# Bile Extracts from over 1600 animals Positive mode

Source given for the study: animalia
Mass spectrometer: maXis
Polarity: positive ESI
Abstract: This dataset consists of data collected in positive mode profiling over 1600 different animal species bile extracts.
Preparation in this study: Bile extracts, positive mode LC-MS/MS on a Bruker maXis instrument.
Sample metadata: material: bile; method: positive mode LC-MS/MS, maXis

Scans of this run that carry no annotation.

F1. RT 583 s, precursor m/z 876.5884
(226.9507 999),
(158.9642 557),
(672.6345 149),
(200.9440 147),
(336.9111 110),
(331.2163 90),
(613.4581 74),
(673.5871 68),
(806.5772 63),
(216.9270 61)

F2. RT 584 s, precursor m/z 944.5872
(226.9517 999),
(158.9628 310),
(672.6398 104),
(879.7181 98),
(673.6226 90),
(294.9377 85),
(216.9335 85),
(880.7291 68),
(200.9534 66),
(218.9161 51)

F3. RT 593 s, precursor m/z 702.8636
(226.9520 999),
(158.9645 455),
(362.9223 118),
(200.9522 92),
(226.9116 87),
(294.9367 72),
(227.9541 70),
(228.9450 50),
(228.9623 48)

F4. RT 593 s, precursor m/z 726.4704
(685.4360 999),
(686.4371 456),
(687.4446 123)

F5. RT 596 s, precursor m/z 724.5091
(685.4348 999),
(686.4402 378),
(588.5287 364),
(589.5341 153),
(687.4400 89)

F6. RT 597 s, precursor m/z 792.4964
(226.9496 999),
(158.9602 601),
(588.5342 275),
(589.5427 212),
(216.9228 144),
(200.9487 124),
(158.9284 92),
(270.9767 78),
(610.5229 56),
(434.3417 55)

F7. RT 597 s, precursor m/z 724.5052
(685.4358 999),
(588.5341 500),
(589.5405 258),
(686.4368 233),
(588.4011 58),
(216.9184 55),
(687.4474 51)

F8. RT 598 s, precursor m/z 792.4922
(158.9639 999),
(226.9509 681),
(588.5306 230),
(216.9236 169),
(270.9802 102),
(175.0426 91),
(135.0037 90),
(588.4037 77),
(244.9760 75),
(352.8914 73)

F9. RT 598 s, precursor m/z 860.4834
(226.9524 999),
(158.9658 364),
(588.5355 187),
(589.5321 80),
(218.9165 74),
(420.8963 67),
(227.9559 56),
(198.1260 53),
(352.9049 53),
(270.9825 51)

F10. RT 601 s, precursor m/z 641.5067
(359.2520 999),
(641.5078 577),
(360.2549 236),
(317.1954 104),
(284.2659 96),
(200.9513 95),
(361.2500 69),
(373.2323 68),
(226.9449 63),
(639.5065 57)

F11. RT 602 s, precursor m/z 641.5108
(359.2544 999),
(641.5129 648),
(360.2596 306),
(200.9491 134),
(317.2094 96),
(158.9645 58),
(359.1773 50),
(216.9221 49),
(311.2863 47),
(599.4769 44)

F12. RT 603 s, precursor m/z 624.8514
(622.0293 999),
(158.9633 289),
(226.9481 287),
(216.9253 279),
(623.0342 205),
(540.0006 197),
(415.9708 73),
(352.8988 72),
(475.9989 71),
(393.9766 65)

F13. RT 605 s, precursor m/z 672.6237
(672.6269 999),
(200.9508 472),
(226.9444 175),
(216.9267 91),
(135.0058 65),
(499.2495 56),
(336.9148 54),
(233.0726 53),
(404.9207 53),
(268.9416 50)

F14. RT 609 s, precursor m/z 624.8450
(622.0276 999),
(226.9518 452),
(216.9235 385),
(623.0533 242),
(540.0054 203),
(218.9174 178),
(623.0142 142),
(158.9655 140),
(621.9184 104),
(478.0027 104)

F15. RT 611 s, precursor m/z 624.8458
(622.0290 999),
(226.9503 559),
(216.9196 292),
(623.0251 229),
(158.9612 202),
(558.0139 147),
(540.0072 116),
(455.9752 96),
(135.0056 96),
(200.9518 89)

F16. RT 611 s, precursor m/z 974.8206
(226.9495 999),
(362.9273 574),
(430.9090 377),
(906.7519 135),
(905.7696 134),
(158.9649 96),
(498.9126 95),
(907.7634 95),
(134.9976 92),
(294.9321 85)

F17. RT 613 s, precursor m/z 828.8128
(226.9527 999),
(216.9230 510),
(352.8955 228),
(158.9653 225),
(354.8976 180),
(422.8847 151),
(200.9489 141),
(420.8843 136),
(362.9156 135),
(218.9232 114)

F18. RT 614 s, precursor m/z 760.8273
(184.0736 999),
(226.9511 982),
(216.9177 370),
(158.9608 238),
(218.9206 228),
(200.9548 176),
(420.8815 165),
(294.9383 130),
(362.9202 112),
(352.8984 109)

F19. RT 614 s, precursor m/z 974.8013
(226.9511 999),
(430.9111 511),
(362.9275 429),
(498.9000 265),
(906.7617 251),
(158.9622 235),
(905.7495 194),
(905.7844 177),
(566.8967 168),
(294.9409 135)

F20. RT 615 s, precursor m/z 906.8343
(226.9500 999),
(362.9263 385),
(430.9095 361),
(158.9650 295),
(294.9399 164),
(430.8608 155),
(226.9086 126),
(566.8927 108),
(498.9056 104),
(113.0981 74)

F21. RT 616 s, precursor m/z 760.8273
(226.9493 999),
(184.0717 738),
(216.9235 698),
(352.9021 228),
(158.9626 198),
(420.8823 174),
(362.9284 129),
(218.9074 120),
(336.9196 110),
(294.9459 107)

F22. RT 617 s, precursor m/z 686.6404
(686.6388 999),
(226.9501 332),
(216.9193 151),
(218.9176 126),
(319.2230 99),
(617.4835 92),
(315.2092 90),
(200.9464 88),
(362.9195 70),
(280.9025 60)

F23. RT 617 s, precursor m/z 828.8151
(226.9487 999),
(216.9257 377),
(362.9210 236),
(420.8972 146),
(352.8913 141),
(270.9726 136),
(420.8645 111),
(158.9555 104),
(218.9208 95),
(294.9494 89)

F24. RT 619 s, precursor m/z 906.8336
(226.9520 999),
(362.9273 335),
(430.9128 273),
(294.9380 168),
(498.8966 84),
(158.9658 69),
(362.8805 67),
(566.8928 65),
(216.9233 61),
(107.9612 49)

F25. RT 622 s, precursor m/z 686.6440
(686.6388 999),
(226.9492 168),
(218.9226 114),
(158.9622 94),
(159.9696 80),
(361.0208 74),
(239.0927 73),
(359.0261 72),
(225.0402 69),
(249.1170 59)

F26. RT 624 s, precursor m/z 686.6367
(686.6360 999),
(218.9241 131),
(319.2114 122),
(135.0002 102),
(226.9485 100),
(359.0274 91),
(158.9602 79),
(270.9718 66),
(320.2240 62),
(200.9546 61)

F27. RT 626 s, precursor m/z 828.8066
(226.9510 999),
(352.8942 310),
(216.9243 205),
(294.9353 184),
(200.9439 175),
(226.9234 146),
(420.8760 130),
(362.9277 120),
(158.9634 97),
(352.7892 94)

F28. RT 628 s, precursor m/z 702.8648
(226.9508 999),
(158.9641 237),
(362.9226 103)

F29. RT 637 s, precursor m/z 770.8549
(226.9516 999),
(158.9636 251),
(362.9258 133),
(294.9379 73),
(430.9161 69),
(430.8981 57)

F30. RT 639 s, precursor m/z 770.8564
(226.9527 999),
(362.9221 139),
(158.9631 131),
(294.9418 59),
(227.9587 51),
(430.9103 46)

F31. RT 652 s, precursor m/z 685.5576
(317.2054 999),
(685.5571 312),
(226.9518 144),
(318.2142 109),
(318.1739 77),
(276.9518 61),
(216.9035 57),
(218.9222 55),
(288.2787 48),
(158.9701 47)

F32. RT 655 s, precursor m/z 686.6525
(317.2083 999),
(319.2205 191),
(226.9509 146),
(318.2103 146),
(620.5368 101),
(281.0038 80),
(134.9988 74),
(149.0275 63),
(158.9664 56),
(243.9406 56)

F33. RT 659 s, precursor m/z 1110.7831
(226.9490 999),
(362.9290 534),
(430.9099 484),
(158.9652 267),
(566.8897 182),
(498.8933 167),
(294.9442 165),
(634.8895 158),
(270.9755 89),
(702.8567 88)

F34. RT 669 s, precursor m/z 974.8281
(226.9515 999),
(430.9177 591),
(362.9252 501),
(498.9021 171),
(294.9421 161),
(566.8917 119),
(158.9635 110),
(906.7544 103),
(905.7412 92),
(362.8577 83)

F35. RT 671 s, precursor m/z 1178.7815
(226.9515 999),
(430.9151 330),
(566.8945 326),
(362.9180 271),
(634.8823 266),
(498.9007 235),
(294.9343 151),
(702.8329 148),
(158.9667 127),
(838.8118 122)

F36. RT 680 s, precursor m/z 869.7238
(226.9516 999),
(362.9295 277),
(158.9591 184),
(869.7323 171),
(430.8936 160),
(200.9399 104),
(362.8767 94),
(227.9565 85),
(460.8514 82),
(324.8996 78)

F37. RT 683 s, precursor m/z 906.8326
(226.9500 999),
(362.9254 496),
(430.9116 328),
(158.9649 192),
(294.9396 176),
(498.8963 65),
(566.8870 41)

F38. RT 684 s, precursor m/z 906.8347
(226.9509 999),
(362.9286 378),
(430.9189 264),
(158.9646 124),
(294.9375 86),
(498.9123 60),
(227.9506 54),
(294.9080 45),
(498.8751 44),
(363.9350 43)

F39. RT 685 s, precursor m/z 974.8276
(226.9518 999),
(362.9226 401),
(430.9103 373),
(498.8982 179),
(158.9661 121),
(294.9332 119),
(566.8857 82),
(905.7670 47),
(907.7596 45)

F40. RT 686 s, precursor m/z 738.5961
(670.6097 999),
(671.6083 412),
(226.9514 271),
(670.5198 133),
(672.6196 115),
(671.4876 71),
(135.0065 58),
(670.4525 57),
(158.9639 57),
(430.9123 54)

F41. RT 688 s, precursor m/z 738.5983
(670.6052 999),
(671.6202 526),
(226.9511 227),
(672.6042 98),
(158.9654 56),
(670.4695 54),
(673.6235 46),
(671.4578 43)

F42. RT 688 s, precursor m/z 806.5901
(670.6100 999),
(671.6042 379),
(226.9521 252),
(672.6243 146),
(158.9629 88),
(671.5413 75),
(430.8926 51),
(672.5720 46),
(670.4594 44),
(270.9790 43)

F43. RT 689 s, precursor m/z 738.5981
(670.6079 999),
(671.6160 466),
(226.9552 148),
(670.5140 148),
(672.6217 90)

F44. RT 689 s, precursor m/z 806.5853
(670.6083 999),
(671.6210 485),
(226.9510 154),
(672.6188 67),
(158.9635 61)

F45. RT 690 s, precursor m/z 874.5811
(158.9626 999),
(226.9531 979),
(670.6138 218),
(671.6163 161),
(226.9082 129),
(227.9607 77),
(362.9085 71),
(158.9194 71),
(464.8951 63),
(200.9570 62)

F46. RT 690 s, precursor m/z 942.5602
(226.9510 999),
(158.9647 369),
(670.6105 164),
(294.9403 134),
(671.6189 73),
(294.8892 41)

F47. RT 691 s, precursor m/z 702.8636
(226.9505 999),
(158.9635 314),
(362.9224 127),
(294.9437 59),
(227.9579 52),
(430.9135 42)

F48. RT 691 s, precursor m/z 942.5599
(226.9499 999),
(158.9625 205),
(294.9390 167),
(670.6138 129),
(670.5772 115),
(671.6096 88),
(430.9076 50),
(227.9523 47)

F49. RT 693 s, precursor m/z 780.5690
(644.5997 999),
(645.5993 370),
(146.9814 276),
(226.9518 214),
(158.9639 93),
(721.4797 89),
(597.4886 88),
(644.4780 76),
(646.5748 74),
(575.4632 59)

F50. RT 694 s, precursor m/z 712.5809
(644.5911 999),
(645.6011 469),
(226.9445 141),
(645.5375 133),
(646.6065 131),
(158.9624 78),
(644.4561 52),
(646.5660 52),
(442.0552 48),
(175.0247 47)

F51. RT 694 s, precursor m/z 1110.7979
(226.9508 999),
(362.9308 595),
(430.9140 465),
(498.8917 260),
(566.8795 203),
(158.9569 193),
(634.8611 164),
(226.9101 155),
(430.8601 142),
(294.9355 133)

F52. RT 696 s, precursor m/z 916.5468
(226.9472 999),
(158.9640 507),
(644.5959 152),
(294.9437 88),
(294.9110 82),
(645.5536 65),
(780.5360 57),
(270.9809 54),
(597.4766 52),
(851.6441 44)

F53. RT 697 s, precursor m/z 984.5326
(226.9483 999),
(158.9615 239),
(644.6011 178),
(780.5598 80),
(781.5541 79),
(226.8733 72),
(227.9544 71),
(430.9148 70),
(294.9362 63),
(645.6130 53)

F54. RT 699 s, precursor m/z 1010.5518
(226.9523 999),
(362.9247 205),
(158.9620 157),
(430.9043 131),
(294.9433 127),
(134.9980 101),
(670.6099 74),
(272.9541 64),
(363.9272 60),
(671.5969 60)

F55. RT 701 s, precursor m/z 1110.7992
(226.9505 999),
(430.9128 936),
(362.9149 370),
(634.8735 229),
(158.9626 210),
(498.9051 185),
(566.8677 152),
(294.9334 139),
(702.8648 130),
(770.8397 114)

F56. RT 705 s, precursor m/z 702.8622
(226.9508 999),
(158.9636 205),
(700.6609 200),
(362.9250 80),
(227.9520 46)

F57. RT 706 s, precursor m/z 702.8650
(226.9511 999),
(158.9629 238),
(700.6511 168),
(362.9190 76),
(294.9381 51),
(430.9081 47),
(227.9499 41)

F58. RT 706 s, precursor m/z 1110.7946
(226.9510 999),
(498.8986 392),
(362.9239 330),
(430.9096 329),
(566.8849 210),
(294.9328 180),
(158.9582 158),
(634.8661 141),
(566.7934 97),
(702.8688 80)

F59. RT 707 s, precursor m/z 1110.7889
(226.9483 999),
(362.9257 580),
(430.9053 506),
(566.8932 450),
(498.9035 242),
(294.9418 228),
(770.8437 176),
(158.9657 157),
(227.9548 130),
(498.8540 122)

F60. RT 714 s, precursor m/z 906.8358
(226.9522 999),
(362.9284 360),
(430.9114 253),
(158.9640 228),
(294.9352 118),
(227.9581 41)

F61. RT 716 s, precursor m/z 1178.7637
(226.9499 999),
(362.9234 628),
(430.9105 527),
(498.9045 463),
(566.8903 445),
(770.8634 234),
(634.8782 233),
(702.8669 210),
(158.9637 185),
(294.9398 150)

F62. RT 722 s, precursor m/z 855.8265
(226.9503 999),
(158.9663 197),
(447.9157 185),
(243.9362 175),
(362.9268 154),
(311.9213 122),
(379.9176 115),
(312.0273 101),
(294.9423 97),
(243.9006 73)

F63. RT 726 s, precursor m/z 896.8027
(226.9516 999),
(158.9604 297),
(216.9224 252),
(430.9119 185),
(270.9780 183),
(420.8763 151),
(352.8923 150),
(362.9114 130),
(354.8799 109),
(200.9488 107)

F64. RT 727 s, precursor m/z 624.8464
(622.0276 999),
(226.9520 311),
(216.9189 304),
(158.9626 199),
(540.0159 178),
(623.0351 110),
(218.9211 101),
(200.9458 98),
(477.9919 58),
(413.9719 53)

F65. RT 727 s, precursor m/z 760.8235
(184.0722 999),
(226.9523 867),
(216.9204 348),
(158.9636 218),
(200.9514 181),
(352.8898 137),
(218.9231 103),
(294.9350 100),
(184.0303 78),
(336.9049 53)

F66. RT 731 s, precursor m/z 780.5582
(146.9806 999),
(597.4843 486),
(226.9482 399),
(184.0719 394),
(780.5474 322),
(598.4864 318),
(721.4832 231),
(575.4882 228),
(721.4371 197),
(216.9169 175)

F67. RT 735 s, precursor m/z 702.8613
(226.9501 999),
(158.9638 225),
(362.9242 125),
(430.9137 58),
(294.9376 42)

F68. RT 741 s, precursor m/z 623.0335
(540.0067 999),
(477.9870 412),
(558.0178 337),
(393.9714 233),
(415.9694 190),
(455.9875 183),
(475.9963 170),
(413.9715 152),
(479.0001 148),
(541.0110 130)

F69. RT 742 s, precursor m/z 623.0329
(540.0084 999),
(623.0318 669),
(477.9904 337),
(558.0212 302),
(415.9727 208),
(393.9651 199),
(455.9885 173),
(540.9932 165),
(475.9901 154),
(331.9552 134)

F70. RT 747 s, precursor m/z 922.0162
(922.0175 999),
(316.8957 56),
(288.9121 54),
(236.9039 46),
(273.8552 45)

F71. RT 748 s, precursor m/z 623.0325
(540.0039 999),
(623.0330 881),
(477.9868 381),
(558.0174 312),
(475.9947 233),
(393.9691 221),
(455.9846 197),
(413.9723 148),
(415.9691 134),
(541.0083 95)

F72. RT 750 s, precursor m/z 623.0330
(623.0347 999),
(540.0040 994),
(477.9892 406),
(558.0185 403),
(475.9937 264),
(393.9681 214),
(455.9859 197),
(413.9739 185),
(541.0060 156),
(331.9561 127)

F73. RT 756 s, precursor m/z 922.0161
(922.0106 999),
(301.1468 123),
(677.9787 62),
(677.9208 45),
(623.0524 43),
(622.0262 41),
(760.1882 39),
(219.1446 37),
(670.6617 35),
(540.0244 34)

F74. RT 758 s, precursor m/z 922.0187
(922.0167 999),
(301.1339 74),
(622.0283 43),
(168.9453 37),
(229.1996 36),
(373.8702 36),
(789.9596 36),
(523.9127 32),
(688.4991 31)

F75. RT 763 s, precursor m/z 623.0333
(623.0322 999),
(540.0052 948),
(477.9892 433),
(558.0168 367),
(475.9944 279),
(393.9691 222),
(455.9843 192),
(413.9788 174),
(541.0078 139),
(415.9693 124)

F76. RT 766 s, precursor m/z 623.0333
(540.0048 999),
(623.0314 890),
(477.9876 417),
(558.0157 320),
(393.9703 245),
(475.9947 228),
(455.9882 204),
(413.9769 159),
(415.9690 145),
(331.9548 142)

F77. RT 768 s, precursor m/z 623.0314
(540.0071 999),
(623.0316 914),
(477.9879 420),
(558.0182 339),
(475.9953 246),
(393.9713 235),
(455.9849 212),
(415.9699 156),
(413.9751 145),
(331.9529 143)

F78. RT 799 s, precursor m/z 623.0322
(540.0052 999),
(623.0320 951),
(477.9896 407),
(558.0171 349),
(393.9703 253),
(475.9941 246),
(455.9840 176),
(413.9734 140),
(331.9519 133),
(415.9713 131)

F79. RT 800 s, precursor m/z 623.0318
(540.0056 999),
(623.0323 932),
(477.9863 425),
(558.0154 349),
(475.9932 226),
(393.9704 212),
(455.9864 175),
(415.9709 167),
(413.9753 154),
(541.0070 145)

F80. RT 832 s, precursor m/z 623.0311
(540.0067 999),
(623.0323 925),
(477.9890 394),
(558.0192 299),
(475.9921 252),
(393.9703 216),
(455.9865 213),
(415.9734 160),
(331.9525 138),
(541.0081 133)

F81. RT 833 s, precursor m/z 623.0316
(540.0077 999),
(623.0322 910),
(477.9900 371),
(558.0181 319),
(475.9942 239),
(393.9689 234),
(455.9873 209),
(541.0104 139),
(331.9538 130),
(413.9772 130)
